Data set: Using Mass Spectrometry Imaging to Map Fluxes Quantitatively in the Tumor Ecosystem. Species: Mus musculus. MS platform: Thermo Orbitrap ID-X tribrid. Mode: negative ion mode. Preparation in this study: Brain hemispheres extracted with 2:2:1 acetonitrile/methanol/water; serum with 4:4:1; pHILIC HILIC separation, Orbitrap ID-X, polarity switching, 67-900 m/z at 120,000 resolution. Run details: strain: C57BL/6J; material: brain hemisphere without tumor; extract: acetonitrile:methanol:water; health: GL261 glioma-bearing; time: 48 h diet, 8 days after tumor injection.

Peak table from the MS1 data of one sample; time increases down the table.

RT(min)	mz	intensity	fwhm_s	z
8.25	94.990	7.4e3	8	-
8.25	252.934	6.4e3	10	-
8.25	272.934	3.6e3	10	-
8.25	174.938	3.5e3	10	-
8.25	261.073	3.1e3	10	-
8.25	312.901	3.1e3	13	-
8.25	270.925	3.0e3	8	-
8.25	171.139	1.6e3	13	-
8.28	174.952	2.4e4	17	-
8.28	79.957	2.0e4	17	-
8.28	194.937	4.5e3	10	-
8.28	387.036	3.4e3	6	-
8.28	314.880	3.1e3	10	-
8.28	448.886	2.8e3	11	-
8.28	470.869	1.3e3	10	-
8.31	98.956	2.0e4	8	-
8.31	196.923	1.1e4	8	-
8.31	372.890	4.0e3	15	-
8.31	98.964	3.0e3	12	-
8.31	97.959	2.7e3	12	-
8.31	265.021	2.6e3	12	-
8.31	154.965	2.0e3	33	-
8.31	403.832	1.6e3	19	-
8.34	194.924	1.0e4	10	-
8.34	166.975	8.6e3	13	-
8.34	448.890	3.6e3	10	-
8.34	118.918	2.9e3	33	-
8.34	148.040	2.0e3	13	-
8.34	116.072	1.7e3	27	-
8.34	560.836	1.5e3	31	-
8.37	176.926	6.0e3	10	-
8.37	702.841	4.7e3	19	-
8.37	80.963	3.7e3	21	-
8.37	626.842	2.9e3	29	-
8.37	350.908	2.8e3	15	-
8.37	374.878	2.6e3	17	-
8.37	106.965	2.5e3	25	-
8.37	637.833	2.4e3	11	-
8.37	528.891	2.2e3	37	-
8.37	158.925	2.2e3	58	-
8.37	636.844	1.7e3	21	-
8.41	350.913	2.1e4	15	-
8.41	138.935	1.0e4	50	-
8.41	350.911	1.0e4	13	-
8.41	550.832	7.5e3	182	-
8.41	91.040	2.2e3	11	-
8.41	527.885	1.9e3	25	-
8.41	148.964	1.9e3	8	-
8.41	713.840	1.9e3	21	-
8.41	394.884	1.7e3	23	-
8.41	174.965	1.5e3	25	-
8.41	471.854	1.4e3	39	-
8.41	461.866	1.3e3	10	-
8.41	174.900	1.3e3	25	-
8.41	175.012	1.2e3	21	-
8.44	96.970	1.4e4	27	-
8.44	726.798	7.4e3	37	-
8.44	702.852	7.3e3	23	-
8.44	352.924	5.5e3	17	-
8.44	374.865	3.7e3	31	-
8.44	572.808	2.4e3	31	-
8.44	156.939	2.2e3	23	-
8.44	625.860	1.9e3	12	-
8.44	526.864	1.7e3	25	-
8.47	214.937	1.7e4	126	1
8.47	724.832	3.3e3	89	-
8.47	174.949	3.2e3	27	-
8.47	200.953	2.5e3	25	-
8.47	538.860	1.9e3	44	-
8.47	564.834	1.8e3	17	-
8.47	743.852	1.7e3	27	-
8.47	638.815	1.6e3	13	-
8.50	549.851	4.4e3	62	-
8.50	275.017	2.5e3	8	-
8.50	448.898	1.5e3	12	-
8.50	760.894	1.5e3	29	-
8.50	174.967	1.4e3	93	-
8.50	174.941	1.3e3	43	-
8.53	617.983	6.9e3	10	-
8.53	173.494	5.7e3	13	-
8.53	191.014	5.5e3	15	-
8.53	726.787	3.7e3	44	-
8.53	90.028	2.9e3	41	-
8.53	91.040	2.3e3	8	-
8.53	93.009	2.0e3	19	-
8.53	743.840	1.6e3	15	-
8.53	174.969	1.3e3	17	-
8.57	442.019	2.4e4	12	1
8.57	85.029	9.4e3	10	-
8.57	99.926	6.1e3	12	-
8.57	129.019	5.7e3	12	-
8.57	87.003	2.5e3	31	-
8.57	117.019	1.9e3	13	-
8.57	403.833	1.7e3	19	-
8.60	604.072	7.4e3	8	-
8.60	90.971	4.9e3	35	-
8.60	366.984	4.8e3	14	-
8.60	147.030	3.0e3	14	-
8.60	760.906	1.9e3	41	-
8.60	638.807	1.4e3	27	-
8.60	542.950	1.3e3	10	-
8.63	173.496	5.6e3	8	-
8.63	175.025	2.8e3	10	-
8.63	121.041	2.8e3	17	-
8.63	74.991	2.4e3	66	-
8.66	194.906	9.4e3	14	-
8.66	130.087	2.8e3	23	-
8.69	157.949	7.7e3	12	-
8.69	233.030	1.7e3	29	-
8.69	643.896	1.5e3	19	-
8.73	126.905	1.0e4	19	-
8.73	177.003	5.7e3	6	-
8.76	205.035	2.2e4	10	1
8.76	117.019	1.0e4	8	-
8.76	91.040	3.0e3	18	-
8.76	527.891	2.3e3	31	-
8.76	235.046	1.4e3	18	-
8.76	637.826	1.4e3	16	-
8.79	350.911	8.1e3	42	-
8.79	161.009	8.1e3	8	-
8.79	75.962	4.4e3	41	-
8.79	572.814	3.6e3	39	-
8.79	256.872	3.3e3	46	-
8.79	144.975	2.7e3	25	-
8.79	189.004	2.0e3	14	-
8.79	244.872	1.9e3	44	-
8.79	746.806	1.3e3	27	-
8.82	93.001	2.6e4	10	-
8.82	514.955	8.1e3	12	-
8.82	95.980	7.3e3	18	-
8.82	168.991	6.4e3	10	-
8.82	88.988	5.6e3	27	-
8.82	117.929	4.8e3	21	-
8.82	154.947	3.8e3	8	-
8.82	195.906	3.4e3	16	-
8.82	121.041	3.3e3	20	-
8.82	272.883	2.8e3	12	-
8.82	196.895	2.6e3	16	-
8.82	226.861	2.4e3	25	-
8.82	450.877	2.0e3	37	-
8.82	114.934	1.9e3	21	-
8.82	100.926	1.6e3	23	-
8.82	131.035	1.5e3	20	-
8.82	84.009	1.4e3	19	-
8.86	550.828	5.2e3	58	1
8.86	160.893	2.9e3	18	-
8.86	159.894	2.5e3	16	-
8.86	164.895	2.5e3	12	-
8.86	525.022	2.3e3	10	-
8.86	461.865	1.8e3	31	-
8.86	161.894	1.8e3	14	-
8.86	394.873	1.3e3	66	-
8.89	251.041	7.3e3	14	-
8.89	207.051	5.3e3	8	-
8.89	85.030	5.1e3	16	-
8.89	162.893	5.0e3	18	-
8.89	352.925	4.6e3	120	-
8.89	148.040	3.1e3	62	-
8.89	118.918	3.0e3	18	-
8.89	156.895	2.5e3	16	-
8.89	256.947	1.6e3	81	-
8.89	360.950	1.6e3	25	-
8.89	107.934	1.5e3	14	-
8.89	105.044	1.5e3	27	-
8.92	549.846	4.1e3	29	-
8.92	80.965	2.8e3	25	-
8.92	74.025	2.3e3	25	-
8.92	93.009	2.2e3	37	-
8.92	608.879	2.0e3	21	-
8.92	162.982	1.8e3	8	-
8.92	82.030	1.6e3	83	-
8.92	158.893	1.6e3	16	-
8.96	369.000	1.4e4	12	-
8.96	231.032	6.8e3	10	2
8.96	208.535	2.5e3	10	-
8.96	318.512	2.4e3	10	-
8.96	544.964	2.4e3	10	-
8.96	183.996	2.2e3	12	-
8.96	96.009	2.0e3	17	-
8.96	203.020	1.8e3	14	-
8.96	125.900	1.6e3	21	-
8.96	346.056	1.6e3	10	-
8.96	660.014	1.6e3	10	-
8.99	264.952	1.5e4	12	-
8.99	638.033	1.4e4	10	1
8.99	158.950	6.8e3	19	-
8.99	88.040	6.7e3	27	-
8.99	83.025	6.0e3	41	-
8.99	140.983	3.7e3	12	-
8.99	440.916	3.4e3	12	-
9.02	173.009	1.0e4	16	1
9.02	237.025	8.4e3	15	1
9.02	95.980	8.2e3	17	-
9.02	129.019	5.8e3	16	-
9.02	166.975	2.3e3	10	-
9.02	124.040	2.1e3	42	-
9.02	267.036	1.5e3	13	-
9.02	113.024	1.3e3	19	-
9.05	320.978	6.7e3	11	-
9.05	100.986	5.7e3	15	-
9.05	98.025	5.0e3	8	-
9.05	159.985	3.3e3	11	-
9.05	351.311	2.9e3	12	-
9.05	172.958	2.9e3	10	-
9.05	87.003	2.2e3	29	-
9.05	106.965	1.7e3	27	-
9.05	278.057	1.6e3	17	-
9.05	154.947	1.5e3	15	-
9.05	653.933	1.3e3	19	-
9.08	126.905	1.3e4	154	-
9.08	129.019	8.8e3	8	-
9.08	85.030	5.3e3	21	-
9.08	91.040	3.2e3	25	-
9.08	77.970	2.3e3	41	-
9.08	163.025	2.0e3	13	-
9.08	476.003	1.8e3	13	-
9.08	612.758	1.5e3	13	-
9.08	636.849	1.4e3	48	-
9.11	579.027	2.3e4	11	1
9.11	92.022	6.5e3	41	-
9.11	275.882	5.8e3	46	-
9.11	105.936	4.1e3	33	-
9.11	374.866	3.8e3	126	-
9.11	629.986	3.4e3	11	-
9.11	454.021	2.8e3	13	-
9.11	305.875	1.5e3	31	-
9.11	97.041	1.4e3	25	-
9.11	217.893	1.4e3	17	-
9.11	805.948	1.4e3	10	-
9.15	350.914	1.9e4	25	-
9.15	274.877	4.4e3	19	-
9.15	608.884	3.5e3	33	-
9.15	117.929	3.4e3	19	-
9.15	272.888	3.0e3	37	-
9.15	724.828	2.6e3	13	-
9.15	760.905	1.8e3	19	-
9.15	276.880	1.6e3	39	-
9.15	199.170	1.5e3	27	-
9.18	521.984	1.2e4	11	1
9.18	138.935	7.7e3	12	-
9.18	237.008	6.9e3	10	-
9.18	158.950	5.9e3	19	-
9.18	123.902	5.0e3	21	-
9.18	75.962	4.2e3	13	-
9.18	90.028	2.8e3	17	-
9.18	116.072	2.3e3	37	-
9.18	77.970	2.2e3	10	-
9.18	315.860	1.8e3	17	-
9.18	78.967	1.6e3	21	-
9.21	572.812	5.3e3	27	-
9.21	90.971	5.2e3	33	-
9.21	93.019	4.8e3	15	-
9.21	168.991	3.3e3	15	-
9.21	107.934	2.0e3	17	-
9.21	612.760	1.3e3	19	-
9.24	338.989	9.7e3	13	-
9.24	514.953	2.8e3	12	-
9.24	96.985	1.9e3	52	-
9.24	91.030	1.5e3	74	-
9.24	697.949	1.3e3	10	-
9.27	92.025	3.4e3	23	-
9.27	80.965	3.4e3	27	-
9.27	111.009	3.2e3	15	-
9.27	125.900	2.3e3	19	-
9.27	326.845	2.3e3	42	2
9.27	632.779	1.3e3	42	-
9.27	149.047	1.3e3	23	-
9.31	351.924	5.1e3	136	-
9.31	88.988	4.5e3	39	-
9.31	272.934	3.8e3	142	-
9.31	93.009	2.1e3	15	-
9.31	470.854	1.6e3	37	-
9.31	626.840	1.6e3	33	-
9.31	114.056	1.4e3	66	-
9.31	131.998	1.3e3	75	-
9.34	350.914	2.0e4	23	-
9.34	234.920	8.1e3	50	-
9.34	192.023	3.6e3	15	-
9.34	162.982	2.1e3	29	-
9.34	760.898	2.0e3	44	-
9.34	154.947	1.8e3	25	-
9.34	255.229	1.6e3	19	-
9.34	471.854	1.3e3	35	-
9.37	157.123	5.7e3	12	-
9.37	130.087	3.4e3	56	-
9.37	107.934	2.3e3	10	-
9.37	77.970	1.8e3	10	-
9.37	655.863	1.8e3	12	-
9.37	537.873	1.6e3	17	-
9.37	610.799	1.6e3	14	-
9.37	78.967	1.5e3	14	-
9.37	231.015	1.4e3	12	-
9.37	748.770	1.2e3	17	-
9.40	88.040	6.7e3	14	-
9.40	138.935	6.4e3	8	-
9.40	123.902	6.0e3	39	-
9.40	90.971	5.8e3	16	-
9.40	75.009	4.1e3	21	-
9.40	116.959	2.1e3	56	-
9.44	100.986	6.3e3	21	-
9.44	726.796	3.3e3	31	-
9.44	125.900	2.3e3	12	-
9.44	118.918	2.3e3	14	-
9.44	482.845	2.0e3	29	-
9.44	95.025	1.3e3	17	-
9.47	171.139	2.0e3	35	-
9.50	85.030	4.4e3	21	-
9.50	144.975	3.4e3	44	-
9.50	199.170	1.7e3	29	-
9.53	174.988	9.5e3	10	-
9.53	95.980	8.8e3	52	-
9.53	88.040	7.6e3	8	-
9.53	96.970	7.3e3	25	-
9.53	157.123	4.6e3	10	-
9.53	121.041	3.2e3	21	-
9.53	143.108	1.8e3	12	-
9.53	87.045	1.8e3	19	-
9.53	344.319	1.7e3	37	-
9.53	561.822	1.6e3	19	-
9.53	648.821	1.4e3	64	-
9.53	189.004	1.3e3	10	-
9.56	98.025	4.7e3	60	-
9.56	75.009	3.5e3	31	-
9.56	461.867	2.7e3	35	-
9.56	111.009	2.5e3	14	-
9.56	107.934	2.3e3	19	-
9.56	117.019	2.2e3	29	-
9.56	77.970	2.0e3	14	-
9.56	746.807	1.7e3	16	-
9.56	111.020	1.7e3	10	-
9.60	112.052	1.9e4	79	-
9.60	166.054	8.0e3	29	-
9.60	87.009	5.5e3	12	-
9.60	200.953	3.2e3	77	-
9.60	172.958	2.9e3	50	-
9.60	115.040	2.3e3	27	-
9.60	93.009	2.3e3	18	-
9.60	173.009	2.2e3	8	-
9.60	101.061	1.4e3	35	-
9.63	92.022	7.2e3	25	1
9.63	157.949	6.4e3	10	-
9.63	83.025	6.3e3	27	-
9.63	99.926	5.1e3	10	-
9.63	192.023	2.9e3	17	-
9.63	274.877	2.5e3	19	-
9.63	87.003	2.4e3	19	-
9.63	116.072	2.3e3	33	-
9.63	632.780	2.0e3	43	-
9.63	129.056	1.6e3	31	-
9.63	317.860	1.5e3	27	-
9.63	78.967	1.5e3	17	-
9.63	770.759	1.4e3	51	-
9.66	74.025	2.9e3	43	-
9.66	106.965	1.3e3	17	-
9.69	112.937	7.2e3	8	-
9.69	572.814	5.3e3	33	-
9.69	564.840	1.3e3	93	-
9.73	99.926	8.5e3	6	-
9.73	117.929	4.8e3	25	-
9.73	195.906	4.2e3	14	-
9.73	154.947	2.1e3	10	-
9.73	192.911	2.0e3	14	-
9.73	351.311	1.7e3	16	-
9.73	245.879	1.6e3	14	-
9.73	114.935	1.5e3	21	-
9.73	91.030	1.5e3	21	-
9.76	112.937	1.3e4	8	-
9.76	304.068	3.5e3	8	-
9.76	148.040	3.4e3	29	-
9.76	480.032	3.1e3	8	-
9.76	130.087	3.0e3	25	-
9.76	286.057	2.5e3	10	-
9.76	179.056	2.4e3	19	-
9.76	93.009	2.0e3	10	-
9.79	75.962	4.6e3	39	-
9.79	724.833	4.5e3	56	-
9.79	144.975	4.0e3	41	-
9.79	99.020	3.8e3	72	-
9.79	121.041	3.5e3	19	-
9.79	608.885	3.4e3	31	-
9.79	110.025	2.1e3	10	-
9.79	412.847	1.4e3	16	-
9.82	496.027	1.7e4	12	1
9.82	157.123	4.9e3	21	-
9.82	240.051	3.4e3	8	-
9.82	159.527	2.8e3	10	-
9.82	327.840	2.3e3	23	-
9.82	666.857	2.1e3	50	-
9.82	125.900	2.1e3	21	-
9.82	154.947	1.9e3	16	-
9.82	82.030	1.5e3	25	-
9.82	233.030	1.3e3	10	-
9.82	86.025	1.2e3	35	-
9.86	302.052	1.4e4	12	-
9.86	107.934	2.5e3	14	-
9.89	452.844	1.8e3	58	-
9.92	96.970	5.7e3	17	-
9.92	111.009	2.6e3	58	-
9.92	754.839	1.8e3	25	-
9.92	142.051	1.7e3	8	-
